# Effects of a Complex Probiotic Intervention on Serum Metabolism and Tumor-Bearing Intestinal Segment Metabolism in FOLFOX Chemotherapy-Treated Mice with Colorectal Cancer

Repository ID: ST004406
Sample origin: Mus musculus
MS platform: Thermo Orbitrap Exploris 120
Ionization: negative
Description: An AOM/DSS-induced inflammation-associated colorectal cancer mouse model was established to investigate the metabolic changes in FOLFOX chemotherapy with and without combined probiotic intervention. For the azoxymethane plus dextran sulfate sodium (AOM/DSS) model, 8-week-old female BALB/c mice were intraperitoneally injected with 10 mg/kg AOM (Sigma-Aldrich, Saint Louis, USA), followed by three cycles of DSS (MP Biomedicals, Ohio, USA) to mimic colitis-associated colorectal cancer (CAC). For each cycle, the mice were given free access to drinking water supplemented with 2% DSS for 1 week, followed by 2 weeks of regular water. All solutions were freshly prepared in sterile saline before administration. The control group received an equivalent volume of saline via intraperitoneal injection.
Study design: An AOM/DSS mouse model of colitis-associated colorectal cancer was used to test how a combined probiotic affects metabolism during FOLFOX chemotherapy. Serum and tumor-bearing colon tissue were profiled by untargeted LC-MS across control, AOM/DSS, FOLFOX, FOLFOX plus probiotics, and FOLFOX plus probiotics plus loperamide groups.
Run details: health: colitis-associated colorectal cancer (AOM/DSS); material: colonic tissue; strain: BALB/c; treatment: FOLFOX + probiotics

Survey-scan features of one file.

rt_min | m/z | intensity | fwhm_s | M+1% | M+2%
0.28 | 495.277 | 1.2e6 | 2 | - | -
0.28 | 279.028 | 9.9e5 | 3 | - | -
0.28 | 499.307 | 7.6e5 | 4 | - | -
0.28 | 227.996 | 6.5e5 | 2 | - | -
0.29 | 84.951 | 1.0e6 | 4 | - | -
0.30 | 786.501 | 1.6e6 | 3 | - | -
0.31 | 740.520 | 1.5e6 | 2 | - | -
0.31 | 311.294 | 1.4e6 | 6 | - | -
0.31 | 1036.791 | 1.2e6 | 2 | - | -
0.31 | 284.245 | 9.1e5 | 2 | - | -
0.31 | 213.185 | 7.1e5 | 3 | - | -
0.32 | 637.541 | 1.1e6 | 3 | - | -
0.33 | 337.235 | 1.5e6 | 9 | - | -
0.33 | 409.234 | 1.2e6 | 4 | - | -
0.33 | 377.209 | 1.1e6 | 5 | - | -
0.33 | 379.224 | 1.0e6 | 3 | - | -
0.33 | 353.209 | 7.5e5 | 6 | - | -
0.33 | 365.266 | 5.6e5 | 6 | - | -
0.33 | 142.025 | 4.7e5 | 11 | - | -
0.33 | 345.280 | 3.7e5 | 5 | - | -
0.33 | 380.252 | 2.6e5 | 4 | - | -
0.34 | 401.208 | 8.8e5 | 4 | - | -
0.34 | 531.257 | 8.1e5 | 4 | - | -
0.34 | 459.257 | 6.6e5 | 5 | - | -
0.34 | 425.208 | 6.3e5 | 4 | - | -
0.34 | 210.016 | 4.7e5 | 9 | - | -
0.34 | 176.071 | 4.3e5 | 4 | - | -
0.35 | 423.219 | 1.4e6 | 5 | - | -
0.35 | 388.209 | 1.3e6 | 4 | - | -
0.35 | 175.024 | 1.2e6 | 3 | - | -
0.35 | 412.209 | 1.1e6 | 5 | - | -
0.35 | 340.116 | 1.1e6 | 3 | - | -
0.35 | 507.256 | 9.5e5 | 3 | - | -
0.35 | 206.081 | 7.6e5 | 5 | - | -
0.35 | 404.182 | 6.1e5 | 3 | - | -
0.35 | 70.312 | 6.0e5 | 3 | - | -
0.35 | 343.264 | 5.7e5 | 6 | - | -
0.35 | 156.004 | 5.5e5 | 9 | - | -
0.35 | 215.001 | 5.1e5 | 5 | - | -
0.35 | 366.224 | 5.1e5 | 3 | - | -
0.35 | 88.040 | 4.0e5 | 43 | - | -
0.35 | 277.121 | 3.4e5 | 3 | - | -
0.36 | 629.452 | 1.6e6 | 5 | 54 | -
0.36 | 677.452 | 1.3e6 | 3 | - | -
0.36 | 263.022 | 1.2e6 | 3 | - | -
0.36 | 669.426 | 9.8e5 | 3 | - | -
0.36 | 154.036 | 9.6e5 | 5 | - | -
0.36 | 645.426 | 9.3e5 | 3 | - | -
0.36 | 621.426 | 6.3e5 | 4 | - | -
0.36 | 255.254 | 5.9e5 | 3 | - | -
0.36 | 845.526 | 5.8e5 | 3 | - | -
0.36 | 339.198 | 4.8e5 | 4 | - | -
0.36 | 283.056 | 4.7e5 | 4 | - | -
0.36 | 382.199 | 2.8e5 | 3 | - | -
0.38 | 255.245 | 1.6e6 | 4 | - | -
0.38 | 160.040 | 1.3e6 | 5 | - | -
0.38 | 605.453 | 1.1e6 | 5 | - | -
0.38 | 181.994 | 9.5e5 | 3 | - | -
0.38 | 121.971 | 5.8e5 | 5 | - | -
0.38 | 95.952 | 5.3e5 | 6 | - | -
0.38 | 265.147 | 3.0e5 | 3 | - | -
0.39 | 197.154 | 1.5e6 | 4 | - | -
0.39 | 100.004 | 1.4e6 | 7 | - | -
0.39 | 86.024 | 1.2e6 | 5 | - | -
0.39 | 223.169 | 1.2e6 | 3 | - | -
0.39 | 112.955 | 9.5e5 | 6 | - | -
0.39 | 206.045 | 9.4e5 | 4 | - | -
0.39 | 246.074 | 9.0e5 | 3 | - | -
0.39 | 401.289 | 7.0e5 | 5 | - | -
0.39 | 474.260 | 6.3e5 | 3 | - | -
0.39 | 317.248 | 5.9e5 | 5 | - | -
0.39 | 422.260 | 5.4e5 | 5 | - | -
0.39 | 160.024 | 5.0e5 | 5 | - | -
0.39 | 117.928 | 3.1e5 | 6 | - | -
0.40 | 177.040 | 1.7e6 | 5 | - | -
0.40 | 190.050 | 1.7e6 | 4 | - | -
0.40 | 185.154 | 1.6e6 | 3 | - | -
0.40 | 510.271 | 1.5e6 | 3 | - | -
0.40 | 534.270 | 1.4e6 | 3 | - | -
0.40 | 382.222 | 1.2e6 | 5 | - | -
0.40 | 341.210 | 7.8e5 | 3 | - | -
0.40 | 162.939 | 4.8e5 | 8 | - | -
0.40 | 789.505 | 3.2e5 | 6 | - | -
0.41 | 798.533 | 1.3e6 | 5 | - | -
0.41 | 248.055 | 9.4e5 | 3 | - | -
0.41 | 517.241 | 7.2e5 | 3 | - | -
0.41 | 277.180 | 4.5e5 | 3 | - | -
0.41 | 204.029 | 3.7e5 | 5 | - | -
0.41 | 219.174 | 3.0e5 | 24 | - | -
0.42 | 453.247 | 1.6e6 | 5 | - | -
0.42 | 525.268 | 1.5e6 | 3 | - | -
0.42 | 533.274 | 1.4e6 | 6 | - | -
0.42 | 487.289 | 1.3e6 | 3 | - | -
0.42 | 429.248 | 1.1e6 | 5 | - | -
0.42 | 220.146 | 9.6e5 | 2 | - | -
0.42 | 394.061 | 8.7e5 | 3 | - | -
0.42 | 502.250 | 7.1e5 | 3 | - | -
0.42 | 148.040 | 7.0e5 | 11 | - | -
0.42 | 248.079 | 6.7e5 | 3 | - | -
0.42 | 362.035 | 4.8e5 | 3 | - | -
